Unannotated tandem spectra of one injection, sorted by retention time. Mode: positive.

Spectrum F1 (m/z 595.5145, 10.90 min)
90.9871:35 164.0448:40 184.8915:71 217.1072:37 225.0772:32 226.9483:66 246.8453:42 252.8790:41 255.2892:35 282.3176:36 287.1503:34 294.9505:35 331.1713:34 338.3513:34 362.9143:45 383.2583:33 411.2684:38 423.9192:47 438.3934:32 441.2981:36 450.2642:32 509.2666:46 510.2741:33 525.2832:100 525.3896:44 525.4671:32 526.3008:35 526.8548:40 528.2900:55 529.5669:32 553.4476:94 554.4583:57 563.3214:38 592.8629:42 593.3385:43 593.6544:32

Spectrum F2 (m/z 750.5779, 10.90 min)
195.1265:8 207.1079:7 226.9540:14 237.1102:7 251.0842:7 265.9626:7 270.3112:7 275.1190:7 281.9806:8 294.9449:7 298.3312:8 336.9252:9 348.1768:7 430.9172:14 441.3003:7 447.9110:8 453.1063:7 466.8316:9 474.7591:7 491.3392:7 587.0014:7 617.7098:7 634.8760:7 693.3519:10 695.3571:10 701.2588:8 709.3813:100 710.3796:39 710.4758:7 711.3788:62 712.3845:31 713.3801:12 713.4264:7 714.4047:8 746.8517:11 747.8422:17

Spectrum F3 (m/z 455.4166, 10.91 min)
117.0527:63 173.0790:44 175.0134:56 175.0560:47 176.0105:51 181.9444:47 185.8846:51 217.0767:47 244.2228:48 253.8699:43 264.2631:48 315.1595:93 320.8643:60 330.1364:47 340.9331:43 352.2880:41 353.2001:83 359.4206:43 385.1492:41 386.9173:51 393.0399:55 408.2230:48 420.2029:55 421.3172:46 421.7176:52 436.4912:53 444.5103:54 452.2975:75 453.1640:71 453.2211:71 453.2936:100 453.3435:51 453.3986:61 453.7885:49

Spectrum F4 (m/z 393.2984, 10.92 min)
123.9639:27 124.0858:37 149.0216:26 158.9626:48 226.9557:100 258.9139:29 259.1317:25 291.1534:29 303.2076:30 324.1758:36 327.0989:27 346.7671:24 350.3263:31 353.1740:31 390.2792:24 391.2039:29

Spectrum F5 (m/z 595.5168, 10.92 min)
158.9625:80 161.0662:44 184.8892:61 209.0455:39 244.9791:36 266.1298:40 282.3115:47 294.9406:52 296.3335:58 299.1576:42 326.8938:36 328.2300:38 338.2025:100 345.1718:37 347.2156:39 362.9346:71 442.2433:51 451.5065:35 457.3331:36 467.3347:40 482.3250:37 509.8246:49 525.2936:60 541.4616:36 548.3179:39 553.4556:82 554.4616:39 556.4607:45 560.3308:36 563.3780:49 563.8221:46 577.3742:42 578.4219:42 592.6343:57 593.1890:39 593.4075:39

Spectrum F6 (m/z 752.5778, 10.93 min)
130.0410:9 158.9646:9 181.0999:8 226.9506:50 313.0405:10 319.1222:7 388.8495:7 430.9544:8 431.2436:7 477.1990:7 532.8646:8 546.6650:10 557.3859:7 573.0215:9 672.6570:9 683.4320:10 684.4603:7 687.5251:10 689.4988:7 693.3477:10 694.3455:10 695.3544:11 709.3807:99 710.3821:100 710.5112:10 711.3793:97 711.4716:11 711.9229:7 712.3763:31 713.3798:15 714.4287:7 748.9291:7 749.5302:11 750.5036:16 750.5404:10 752.5821:7

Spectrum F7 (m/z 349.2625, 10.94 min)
107.0677:26 157.0456:22 158.9632:43 160.1431:27 171.1705:24 214.9620:19 216.9184:21 218.1735:21 226.9567:100 260.2573:26 284.1802:20 289.0383:27 289.9118:22 290.1490:31 304.9774:27 325.2694:22 343.1633:21 345.1569:24 347.1627:54 347.2162:20 347.2536:35 347.6903:19 349.2624:40

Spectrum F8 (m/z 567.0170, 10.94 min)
158.9628:13 188.0614:10 209.0426:8 226.9511:48 227.2055:8 240.9158:8 255.2827:8 265.9564:11 266.9679:9 283.2551:7 294.9394:15 295.9391:7 298.0287:9 309.1969:8 330.2050:8 332.7230:7 338.3841:10 352.9046:7 362.8846:9 362.9282:100 363.9430:7 430.9134:55 431.9223:9 432.9234:7 497.2676:10 498.8951:11 510.6155:9 520.5743:9 521.5850:8 522.5576:14 523.5618:11 530.5163:7 564.8289:9 565.3317:10 565.3774:7 565.4675:9

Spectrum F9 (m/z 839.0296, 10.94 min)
158.9661:21 174.1251:9 174.9533:9 216.9213:7 226.9513:100 227.9579:17 234.0862:8 265.9543:7 294.9413:10 300.9732:7 329.0452:7 362.9216:31 412.3706:8 429.3734:7 430.9136:21 444.8584:7 497.2144:8 498.8978:18 515.0002:7 539.3519:8 566.8863:20 567.8978:7 569.0839:7 605.4213:8 634.8727:26 668.5650:8 677.1027:7 692.5118:7 702.8533:15 703.8566:8 709.8798:9 771.5273:13 778.5298:7 807.5124:7 809.8495:7 836.6389:9

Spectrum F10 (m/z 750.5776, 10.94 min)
158.9617:4 165.0914:4 174.0280:4 200.9568:4 202.9987:4 209.1318:4 226.9509:8 244.9728:4 252.9131:4 289.0315:4 320.8477:5 473.1343:4 480.7789:4 516.8806:4 582.8333:4 606.3961:4 614.3509:4 615.4464:4 617.1557:4 653.3180:7 665.7534:4 667.8705:5 672.3677:4 683.0499:4 693.3428:8 695.3500:9 695.4579:5 709.3796:100 710.3856:57 711.3796:58 712.3882:44 713.4045:7 715.0322:6 717.3168:4 746.8461:12 747.8470:7

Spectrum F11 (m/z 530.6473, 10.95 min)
100.1095:43 158.9617:45 166.2004:64 205.1051:42 216.9271:33 226.9507:84 227.1268:36 227.9553:36 246.1547:51 254.1330:44 270.9822:35 282.3162:55 289.8677:36 311.1982:40 316.7979:34 317.1592:44 320.8521:35 323.8139:37 329.1860:35 331.0807:38 336.8045:41 359.2055:35 362.9245:55 363.1551:41 368.8224:35 379.2172:35 391.9123:39 407.1902:35 417.2789:33 430.9174:100 455.3130:36 462.2036:45 527.1743:40 527.2841:49 527.8234:51 528.5485:33

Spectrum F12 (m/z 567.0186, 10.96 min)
61.9492:21 149.1279:17 158.9619:88 159.9644:18 214.1080:17 226.9521:100 228.9539:16 240.2645:19 252.8847:17 254.2822:20 282.3115:17 285.0532:18 294.9356:79 295.9416:20 311.9183:23 346.8338:24 360.9010:20 362.9243:74 363.9333:17 429.2334:25 430.9153:95 431.0659:25 463.2782:16 469.9151:17 498.9097:17 522.5633:18 523.5483:16 539.2682:15 547.3538:21 547.8846:19 563.3260:17 563.3874:17 564.3019:16 564.3892:17 564.6067:32 565.3566:38

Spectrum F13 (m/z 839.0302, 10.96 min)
122.0943:12 184.8901:10 210.1056:9 212.1326:8 226.9498:100 226.9813:14 227.9559:9 242.9246:10 259.0644:9 265.9578:10 294.9382:19 295.9710:9 333.9675:11 362.9226:23 363.9233:10 369.2316:11 430.9132:22 494.5822:9 498.9041:9 499.8271:9 537.8881:10 566.8893:15 602.4529:11 609.9199:9 634.8804:11 636.8328:9 675.9797:11 702.8662:29 703.7957:9 703.8627:11 771.4861:16 772.4922:9 836.5815:13 836.6564:9 837.4336:10 837.4739:9

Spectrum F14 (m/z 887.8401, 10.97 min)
122.0955:11 133.1042:11 193.9856:9 226.9506:24 229.1407:11 246.0424:10 250.1611:14 265.9631:9 271.1526:12 294.1832:9 301.2115:9 331.1532:9 336.9288:10 339.9894:11 345.0202:9 363.9221:11 395.0150:12 398.4436:10 438.5025:9 442.8587:10 454.4895:9 455.3129:100 455.5252:14 456.3134:56 494.5680:23 566.8705:10 609.8265:9 676.9216:10 711.3866:9 755.7341:9 770.8500:10 793.1344:13 816.4855:9 839.8582:9 849.5076:9 885.3330:10

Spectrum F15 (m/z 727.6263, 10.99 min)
105.0674:36 150.1210:38 158.9667:63 198.8662:39 200.9478:41 214.1400:43 219.1721:34 226.9498:55 227.9522:39 233.1128:41 252.8729:62 261.1022:48 311.2999:41 320.8628:36 323.1195:34 327.1311:36 338.3401:43 340.9623:37 375.2091:44 377.1969:44 382.9970:34 392.9569:35 430.9004:40 468.9189:35 469.2336:40 524.8317:54 592.8145:42 621.3599:47 659.2533:36 685.4349:100 685.5954:41 686.1583:43 686.4415:41 724.4174:35 725.4229:55 725.4579:45

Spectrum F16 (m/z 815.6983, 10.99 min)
90.9737:25 135.0143:27 158.9642:30 178.1367:25 200.9487:25 208.9476:30 210.0796:34 226.9493:100 252.8747:32 253.0523:28 270.9752:26 294.9276:30 300.9697:32 362.9223:26 380.8969:36 404.9153:32 430.9086:48 437.0649:25 442.8627:26 455.3181:46 456.3216:41 456.9094:32 474.9279:28 480.2292:26 494.5694:32 495.5755:38 540.9020:30 551.2946:28 627.6407:28 635.4423:27 647.3918:26 709.3602:30 749.0743:29 803.5416:31 812.7401:36 813.7189:34

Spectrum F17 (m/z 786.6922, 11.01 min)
122.0990:34 158.9608:69 200.9595:31 217.0872:34 226.9487:71 236.1029:34 251.0934:32 279.0880:88 281.0988:42 297.0961:73 300.1619:47 314.1327:31 320.8627:31 346.1646:91 362.9300:47 405.9100:31 430.9112:71 453.7542:32 464.8854:42 494.5634:31 529.8416:36 532.2901:37 614.3783:56 615.3701:53 617.3986:47 618.4048:64 651.8720:36 673.4707:33 674.3850:32 675.3998:34 677.4273:75 726.4931:79 727.5069:88 729.5285:75 730.5441:100 784.6158:34

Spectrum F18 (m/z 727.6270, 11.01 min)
133.0858:27 158.9607:47 200.9482:26 207.0991:26 223.0960:28 226.9513:100 239.9652:29 243.9428:25 253.8823:29 280.1188:29 294.9398:29 311.9392:23 315.1740:27 320.8708:31 344.7465:28 360.9159:26 362.9272:40 388.8476:41 404.9363:29 430.9172:29 455.3180:34 523.7892:23 524.8253:49 566.8807:26 618.3870:26 625.4240:28 647.4979:35 651.8448:24 656.3745:24 658.3978:33 673.4618:26 685.4319:86 687.4330:38 692.4590:30 723.5498:33 725.4339:34

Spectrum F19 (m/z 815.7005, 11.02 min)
108.0790:64 109.0993:70 158.9680:77 159.8460:56 184.8900:62 205.0908:59 226.9510:100 231.0785:66 239.9683:52 260.9028:65 270.9780:70 294.9207:71 321.0302:52 332.8136:61 352.9568:50 429.2578:52 432.3266:60 441.3019:54 456.8296:57 458.9405:66 468.2726:81 470.9680:51 501.8397:62 509.5860:56 543.2222:51 551.5609:62 564.7671:51 566.9025:71 603.9041:55 614.3407:50 678.1487:52 734.0256:61 745.4240:51 811.5682:55 812.6129:74 813.5978:75

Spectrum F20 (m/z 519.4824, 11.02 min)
109.0619:32 158.9624:37 177.1103:72 198.9924:34 226.9479:38 232.9882:32 256.1227:33 270.2829:45 278.1008:37 314.9727:32 333.8636:38 349.1760:32 353.2298:35 380.8891:32 385.0560:38 395.6755:37 401.9465:32 407.2418:69 408.2387:34 441.3013:70 451.1383:32 455.3183:90 456.3055:38 462.8154:37 472.9133:40 477.3115:36 485.7965:37 503.3057:53 516.3992:55 517.2989:53 517.3660:100 517.5095:50

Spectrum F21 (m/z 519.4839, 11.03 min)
98.9876:20 109.0785:16 166.0567:15 181.0435:16 239.0567:15 270.2829:16 270.3167:49 284.2907:15 295.1120:15 319.8439:17 325.1006:14 328.8501:17 340.3561:16 379.9303:21 383.8853:16 405.1365:28 407.2394:65 436.2746:16 441.3014:18 447.2874:15 453.2198:14 455.3119:100 473.8354:14 475.3094:14 477.3110:35 477.4724:16 497.0321:15 497.8265:23 503.3073:32 517.2102:31 517.3019:27 517.3743:80 517.4600:17

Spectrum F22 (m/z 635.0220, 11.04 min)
129.9887:9 158.9624:26 160.8969:9 162.9886:9 165.0888:9 215.1311:10 226.9519:100 235.1681:9 250.9010:9 265.9656:9 294.9384:13 326.9834:9 327.3254:9 333.9689:11 336.9285:8 362.9271:85 371.1533:9 426.8203:9 430.9151:44 431.9160:12 439.2975:8 449.2002:9 452.2167:8 498.8200:8 498.8956:10 499.9066:8 499.9423:8 523.2336:12 569.3109:18 617.4350:9 620.6703:8 631.4552:8 632.5281:10 633.0914:8 633.4099:13 633.4493:18

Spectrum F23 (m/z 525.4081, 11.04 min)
108.0811:5 158.9673:7 162.1285:5 184.8900:5 184.9820:5 219.1013:5 226.9513:5 227.1986:5 229.0682:6 242.1651:5 270.3151:6 320.8664:9 321.8631:5 327.1978:6 333.2711:4 353.2633:4 367.2455:4 383.9165:5 387.1244:5 438.2345:4 454.2205:6 455.3084:17 456.3174:16 456.8492:14 456.8922:6 485.2483:5 493.5530:5 505.0097:5 507.4499:6 522.3731:6 522.5186:4 522.5953:100 523.3929:5 523.5526:17 523.5992:72 523.6547:7

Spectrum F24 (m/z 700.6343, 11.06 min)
122.0974:9 151.9672:9 158.9607:33 165.0502:18 226.9504:100 228.1334:11 247.1512:9 253.8820:9 256.1393:11 256.2689:10 257.1552:9 265.1432:8 284.2971:10 286.1321:11 302.1389:16 317.1693:10 320.1482:37 320.1996:9 362.9258:22 416.2050:16 417.2043:10 430.9118:62 432.8600:10 445.2522:9 498.9027:16 528.3314:10 529.3333:22 530.3307:15 566.8877:22 588.3467:13 589.3442:9 640.4529:37 641.4563:22 642.5290:9 697.4237:11 698.4557:9

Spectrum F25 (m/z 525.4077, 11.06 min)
145.0992:4 158.9564:5 184.8875:8 209.1141:5 213.0083:4 215.0929:5 227.2554:6 240.2671:4 252.0178:5 252.1600:5 252.8715:4 255.1265:5 270.3204:5 271.3127:4 317.1197:5 320.8629:4 388.8485:5 414.7859:5 453.3001:5 455.3077:12 456.3154:4 456.8406:4 458.3262:6 481.5201:5 483.2815:5 490.8177:4 491.3469:4 503.7577:4 522.3031:5 522.3822:5 522.5078:4 522.5953:100 523.3091:5 523.3994:4 523.5984:96

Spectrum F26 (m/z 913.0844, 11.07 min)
120.9905:3 151.1172:2 206.2606:2 226.9517:5 300.9968:2 301.1384:2 351.1939:2 356.1526:3 362.9258:4 376.2655:2 401.0887:3 404.2313:2 413.8948:2 422.8863:2 430.9096:5 441.9160:2 458.9570:3 480.5463:4 481.5561:2 492.2207:2 494.1829:3 494.4882:2 494.5647:100 495.5677:37 496.5743:11 566.8827:4 578.8419:2 588.8626:2 606.9097:2 676.8892:2 708.4530:2 789.9191:2 848.6005:3 857.6132:3 909.1622:2 910.0620:3

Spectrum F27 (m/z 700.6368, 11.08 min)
158.9645:57 187.0689:12 226.9497:100 227.9544:11 230.1532:12 247.1637:14 256.1331:32 271.0734:20 274.1409:31 275.1423:17 284.1327:12 302.1393:36 320.1489:40 362.9252:55 377.1615:13 388.3347:11 401.9220:13 430.9133:83 431.0318:12 445.2602:21 452.7494:15 498.8988:17 510.5875:12 528.3271:31 529.3370:14 530.3309:18 566.8900:12 567.8775:12 569.3296:12 588.3442:33 634.8760:13 640.4570:37 641.4772:14 697.4331:15 698.4434:31 698.4850:20

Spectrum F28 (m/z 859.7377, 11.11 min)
153.0979:25 226.9508:63 231.0784:25 271.0004:24 281.9301:23 293.1496:26 297.0912:27 301.1429:23 302.1409:28 315.2269:24 325.0754:34 362.9217:64 378.1945:26 388.8569:26 430.9125:51 438.5007:32 439.5025:53 441.2980:79 455.3068:26 456.8367:32 477.8464:24 494.5640:100 495.5695:51 537.9105:21 555.9344:27 609.8110:27 617.4037:21 678.4335:21 705.2263:23 740.6555:23 784.7604:26 789.5510:44 789.7856:22 790.5395:28 791.5351:21 857.6544:21

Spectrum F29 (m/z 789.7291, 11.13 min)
147.0812:20 158.9610:33 190.0887:26 207.1002:42 226.9500:18 235.0958:63 243.9426:30 249.1167:18 261.0735:64 279.0869:100 280.0886:28 297.0967:43 305.1738:26 317.1729:24 353.1517:21 362.9269:21 418.3033:18 430.9070:23 505.2702:25 508.5510:18 565.2991:18 617.4045:84 618.3963:30 674.4666:22 677.4212:54 678.4211:32 709.3788:52 710.3853:27 729.5271:71 729.6984:18 730.5340:44 731.5336:20 750.4089:18 786.5776:54 787.5124:21 787.5719:27

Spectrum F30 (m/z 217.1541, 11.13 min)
144.9890:54 184.0006:54 210.8097:100 215.0171:53

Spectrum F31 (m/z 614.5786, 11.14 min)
108.0798:84 129.9863:21 184.1032:39 185.1090:25 200.9565:25 210.9570:25 268.9578:30 270.9949:33 271.1325:34 300.9934:24 315.2832:25 316.1247:28 321.8612:31 347.1297:28 372.1798:24 373.2107:28 390.1868:83 390.6559:25 394.2039:22 417.1725:33 430.7635:22 437.7594:23 441.2847:28 447.2744:27 450.1239:23 466.9080:22 470.3759:22 494.5591:37 502.3163:100 503.3260:30 558.3060:24 578.3586:27 611.4727:30 611.5673:22 611.9403:29 612.4349:34

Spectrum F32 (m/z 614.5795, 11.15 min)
107.9692:27 128.9514:23 144.0774:24 158.9639:25 174.0119:29 175.1319:28 209.0421:24 226.9482:43 227.1173:24 242.0873:27 242.9830:22 252.8778:24 253.1405:26 270.9751:22 284.8039:24 297.3379:27 316.1069:22 333.9394:27 339.2112:29 390.1858:57 411.7557:22 440.3068:26 446.2497:22 447.2573:38 465.3138:22 471.2350:23 502.3160:100 503.3166:39 504.3112:23 526.1913:26 526.2598:27 558.3741:27 611.4018:28 611.5662:24 611.9261:23 612.9348:27

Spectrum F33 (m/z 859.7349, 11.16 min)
145.0632:29 158.9639:59 175.1056:29 178.0222:29 217.1583:37 226.9513:99 238.1649:42 250.8849:33 253.0772:32 265.9597:32 279.0901:40 287.9526:35 321.1688:36 360.8926:30 362.9131:39 363.3009:34 430.9183:29 438.5063:100 439.5061:63 441.2949:65 442.2964:82 443.2975:31 468.9008:32 469.9300:47 473.8044:30 494.5598:57 515.8867:31 524.8228:29 545.3988:32 568.9022:31 595.3220:31 615.4451:30 702.8984:34 789.5453:36 790.5583:50 840.8442:30

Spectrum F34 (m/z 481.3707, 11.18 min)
127.1501:15 155.1385:15 188.9574:21 227.0816:14 227.1626:17 228.2332:14 228.2677:19 228.9597:17 240.2736:13 248.2132:14 253.2707:15 254.1455:16 254.2883:13 257.2640:13 265.9575:15 270.3043:14 290.7186:14 308.1269:19 359.1449:14 362.9223:13 390.0587:15 435.1987:16 440.2907:13 441.2952:100 442.2964:24 448.7701:13 464.3663:15 465.4433:14 478.2740:17 479.2299:13 479.2918:16 479.3664:15

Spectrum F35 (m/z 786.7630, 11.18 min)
122.0964:22 189.0862:9 195.0762:12 207.1010:19 212.0599:12 226.9552:31 233.0307:10 233.0793:15 235.0923:10 255.1363:10 265.9607:9 279.0855:100 280.0887:14 297.0962:33 328.1468:10 352.1608:9 362.9185:11 446.8835:10 447.9110:10 469.3497:9 487.3547:10 505.2661:14 515.8843:14 562.3387:9 617.3979:61 618.4048:19 674.4673:23 675.4658:17 677.4263:30 709.3815:39 710.3900:19 729.5297:41 730.5233:25 750.4054:12 782.5322:11 784.3536:11

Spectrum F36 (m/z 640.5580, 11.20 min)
108.0790:100 122.0992:33 136.1165:33 150.1209:35 151.1247:28 171.0636:34 173.1443:38 191.0669:35 194.0464:36 242.9303:32 250.1860:45 271.0808:27 274.7393:28 303.0688:32 305.0536:27 310.3070:32 324.2580:35 448.9009:35 459.2773:27 495.4053:28 505.8643:27 505.9314:29 513.2808:27 541.3361:32 569.3064:69 570.2997:29 572.9258:32 573.0068:32 575.3671:28 578.8445:28 586.2875:31 608.3330:49 636.4557:35 637.3975:35 638.3247:28 638.4055:52

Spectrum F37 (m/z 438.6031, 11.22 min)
147.1151:100 165.0095:79 183.1703:74 186.2236:64 214.2488:52 236.9873:79 242.2794:64 253.8727:71 294.1795:76 300.9798:62 301.1490:67 305.0118:79 315.1517:79 317.1660:78 321.8616:78 327.9196:91 346.7926:90 353.9818:78 369.0515:91 371.1577:84 371.2280:88 372.1584:69 372.9765:60 401.3362:71 408.9305:66 435.2858:48 436.4034:66

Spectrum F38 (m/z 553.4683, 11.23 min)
53.9857:9 174.9926:8 201.0836:10 213.0027:7 248.9787:8 254.2851:8 259.1090:8 259.7340:10 284.3008:9 291.1122:9 301.9542:8 305.1578:9 309.1266:8 318.8517:7 320.2283:8 340.2129:8 352.8984:9 362.9260:8 421.1207:8 441.2155:17 466.2464:13 482.2651:11 492.5759:8 497.2762:97 498.2855:9 499.2850:12 507.5557:8 508.5464:32 509.5451:19 516.5002:8 550.4884:8 550.5702:8 550.6260:19 551.3494:100 551.6153:13 551.6393:10

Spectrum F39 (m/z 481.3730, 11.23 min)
127.1456:26 145.0514:43 149.0135:29 170.0916:30 185.0523:24 189.0832:32 214.2592:38 256.2914:24 258.2896:29 264.9491:25 277.9580:30 285.0865:26 286.3075:24 302.2793:49 303.0687:30 312.0973:26 389.2219:31 419.2728:27 435.2288:34 440.1737:31 441.2949:100 442.3015:74 442.7368:38 459.3284:28 478.2758:38 478.3381:24 479.2046:25 479.2571:23 479.2917:36 479.3670:28 479.4093:34

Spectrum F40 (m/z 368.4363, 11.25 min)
120.0794:4 121.0627:5 122.0918:5 144.0989:7 151.9819:4 165.0092:5 175.1187:6 184.8886:5 188.9845:6 201.0381:5 228.1351:5 231.0872:5 240.2635:4 252.8780:5 271.8340:9 280.2915:5 282.3149:100 283.3149:32 284.3214:8 285.1297:6 301.1451:4 302.9643:5 303.1583:6 308.3307:20 309.3327:12 312.3226:5 324.3205:9 326.2564:5 326.3404:64 327.3434:33 331.0075:7 351.2758:8 355.2066:4 365.1466:5 366.1398:4 366.2921:6

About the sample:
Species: Cyanobacteria
Instrument: maXis
Preparation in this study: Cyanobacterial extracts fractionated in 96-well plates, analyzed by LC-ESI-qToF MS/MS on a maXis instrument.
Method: LC-ESI-qToF MS/MS, maXis
Dataset: Cyanobacteria
